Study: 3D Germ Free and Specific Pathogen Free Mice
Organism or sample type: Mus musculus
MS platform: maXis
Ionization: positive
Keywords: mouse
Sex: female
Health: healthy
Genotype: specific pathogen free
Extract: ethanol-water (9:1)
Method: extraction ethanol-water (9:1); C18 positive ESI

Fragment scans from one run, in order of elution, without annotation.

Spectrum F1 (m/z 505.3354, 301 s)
505.3345 (100), 361.0324 (17), 326.9724 (14),
316.8084 (14), 284.9224 (15), 252.0913 (15),
244.9777 (15), 231.1769 (14), 229.0711 (15),
206.1119 (17)

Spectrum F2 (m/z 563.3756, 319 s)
563.3744 (100), 444.1741 (13), 431.7773 (11),
359.2591 (10), 329.1648 (10), 274.0820 (11),
200.8884 (11), 184.1316 (10), 129.0732 (10),
112.9676 (10)

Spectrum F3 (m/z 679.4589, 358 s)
679.4581 (100), 641.3462 (8), 576.0585 (9),
335.2298 (9), 325.2132 (9), 289.1385 (9),
237.0314 (11), 229.0569 (9), 138.0965 (9),
112.9909 (9)

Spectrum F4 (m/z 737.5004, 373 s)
737.4967 (100), 501.7967 (15), 438.1978 (19),
437.1923 (31), 431.7648 (14), 308.1082 (13),
282.8923 (12), 184.0776 (15), 178.9943 (14),
136.0067 (13)

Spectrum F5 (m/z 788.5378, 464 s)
690.6472 (13), 605.4367 (12), 604.5322 (12),
511.1377 (14), 403.8509 (12), 369.1527 (18),
282.2810 (12), 205.1113 (12), 185.0801 (12),
184.0746 (100)

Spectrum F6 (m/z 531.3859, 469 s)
531.3850 (100), 453.2526 (10), 418.3030 (8),
414.2230 (7), 344.3020 (8), 322.1912 (9),
286.2727 (8), 272.0455 (8), 207.1347 (8),
81.0751 (13)

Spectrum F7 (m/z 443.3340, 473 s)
443.3320 (100), 441.2964 (7), 415.2349 (6),
382.1202 (7), 361.2097 (7), 353.2410 (10),
250.8680 (9), 189.0927 (8), 147.1183 (6),
90.9772 (7)

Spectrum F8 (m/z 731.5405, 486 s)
379.2724 (5), 378.2689 (23), 377.2668 (100),
375.7549 (5), 374.2473 (5), 373.2659 (5),
260.8292 (5), 184.0732 (49), 179.0849 (4),
134.0871 (5)

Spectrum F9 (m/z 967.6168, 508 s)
967.6091 (100), 635.0285 (24), 395.2363 (17),
365.1112 (18), 353.2724 (28), 320.7688 (17),
317.0769 (24), 289.2499 (16), 197.0749 (17),
143.0146 (23)

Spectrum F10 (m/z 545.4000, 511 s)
545.4011 (100), 543.0754 (13), 461.8709 (13),
443.8470 (12), 355.2798 (12), 353.2743 (13),
349.2173 (15), 319.2290 (12), 319.1900 (16),
188.0716 (13)

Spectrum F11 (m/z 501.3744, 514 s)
501.3757 (100), 478.8349 (8), 432.3475 (7),
385.1727 (8), 278.9676 (8), 270.2419 (8),
241.0884 (8), 226.9647 (11), 204.1501 (9),
174.0137 (11)

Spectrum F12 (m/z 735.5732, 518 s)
735.5833 (2), 381.2881 (5), 380.3454 (4),
380.2858 (30), 379.2815 (100), 377.2984 (3),
357.7607 (2), 253.9975 (2), 185.0718 (3),
184.0737 (40)

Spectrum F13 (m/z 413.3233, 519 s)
413.3227 (100), 411.1655 (9), 352.4042 (9),
313.3112 (10), 297.0743 (11), 269.1382 (9),
221.1653 (9), 179.1804 (11), 109.1009 (10),
107.0900 (9)

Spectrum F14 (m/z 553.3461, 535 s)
553.3462 (100), 537.4283 (12), 371.1054 (13),
327.1997 (10), 315.9239 (12), 223.0650 (13),
200.1254 (11), 177.1124 (16), 133.0879 (16),
87.0450 (24)

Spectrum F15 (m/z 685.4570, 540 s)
685.4608 (100), 391.2372 (13), 371.7963 (10),
363.3169 (9), 353.2820 (10), 335.2733 (10),
335.2144 (12), 301.2195 (10), 184.0722 (9),
171.1178 (10)

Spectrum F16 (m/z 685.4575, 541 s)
685.4622 (100), 683.4398 (17), 374.2379 (14),
373.2349 (13), 353.2769 (16), 317.2065 (25),
287.1408 (11), 283.2802 (11), 248.2144 (11),
139.0792 (13)

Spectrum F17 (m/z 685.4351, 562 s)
685.4343 (100), 683.5613 (16), 683.4438 (24),
451.3632 (14), 441.2093 (15), 349.2014 (13),
307.9377 (13), 184.8933 (14), 169.1578 (15),
117.0930 (17)

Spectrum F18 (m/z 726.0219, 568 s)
687.4353 (30), 686.4380 (100), 685.4345 (93),
528.3176 (16), 291.2198 (16), 215.1451 (31),
186.1237 (64), 175.1326 (20), 117.0926 (26),
90.9774 (17)

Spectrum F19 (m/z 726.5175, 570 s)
687.4449 (23), 686.4371 (58), 685.5160 (10),
685.4365 (100), 589.5563 (9), 364.2616 (13),
186.1233 (24), 175.1360 (9), 157.1001 (10),
117.0908 (13)

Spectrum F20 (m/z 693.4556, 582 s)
693.4492 (100), 691.4444 (28), 690.4317 (18),
607.3976 (17), 594.4479 (16), 505.3412 (19),
367.1429 (19), 318.8816 (17), 162.0493 (17),
137.1126 (19)

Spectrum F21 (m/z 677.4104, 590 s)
677.4094 (27), 664.4606 (16), 663.4483 (48),
608.3909 (24), 607.3902 (100), 552.3289 (36),
551.3276 (86), 495.2662 (63), 439.2009 (18),
207.1006 (13)

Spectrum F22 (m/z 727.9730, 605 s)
727.9717 (5), 725.5334 (4), 725.5188 (4),
703.4471 (3), 689.4435 (4), 688.4407 (5),
687.4465 (13), 686.4359 (46), 685.4356 (100),
223.8876 (4)

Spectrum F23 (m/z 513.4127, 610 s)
513.4119 (100), 427.3038 (8), 408.3378 (10),
354.8087 (8), 353.1967 (9), 283.2607 (10),
227.1777 (10), 202.8969 (9), 131.0866 (8),
100.9161 (9)

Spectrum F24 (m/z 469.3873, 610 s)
469.3854 (100), 467.5432 (11), 467.3839 (14),
467.3134 (12), 454.2439 (16), 312.9215 (13),
265.8066 (11), 177.1722 (17), 133.1039 (12),
107.9684 (11)

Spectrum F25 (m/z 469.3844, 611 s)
469.3844 (100), 467.3327 (7), 284.8250 (7),
240.2312 (7), 210.0257 (7), 195.0987 (6),
184.9769 (7), 168.0530 (7), 89.0630 (7),
85.0625 (6)

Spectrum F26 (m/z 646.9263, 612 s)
646.9208 (100), 645.4125 (30), 377.0855 (29),
264.2649 (45), 235.1592 (27), 215.1673 (28),
201.1224 (27), 163.1392 (33), 157.1225 (34),
115.0754 (28)

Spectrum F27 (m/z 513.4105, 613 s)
513.4121 (100), 511.1962 (12), 469.3548 (20),
469.3091 (17), 336.8091 (16), 326.8105 (13),
319.7944 (17), 254.2673 (13), 254.2007 (14),
167.0392 (12)

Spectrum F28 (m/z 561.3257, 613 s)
561.3234 (100), 559.5150 (27), 559.3820 (89),
515.3062 (22), 379.1187 (16), 371.2640 (13),
346.8074 (16), 313.3293 (15), 210.0430 (13),
162.9031 (15)

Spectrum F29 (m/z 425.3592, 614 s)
425.3618 (100), 411.3842 (14), 226.9561 (13),
226.2619 (15), 185.8948 (13), 184.8906 (24),
167.0574 (15), 117.9852 (16), 95.0840 (13),
93.0826 (18)

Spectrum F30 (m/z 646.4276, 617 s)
646.4252 (100), 644.4612 (23), 643.4442 (34),
594.9572 (23), 481.2789 (23), 264.2711 (42),
235.1540 (35), 177.1159 (29), 159.1399 (21),
150.1331 (25)
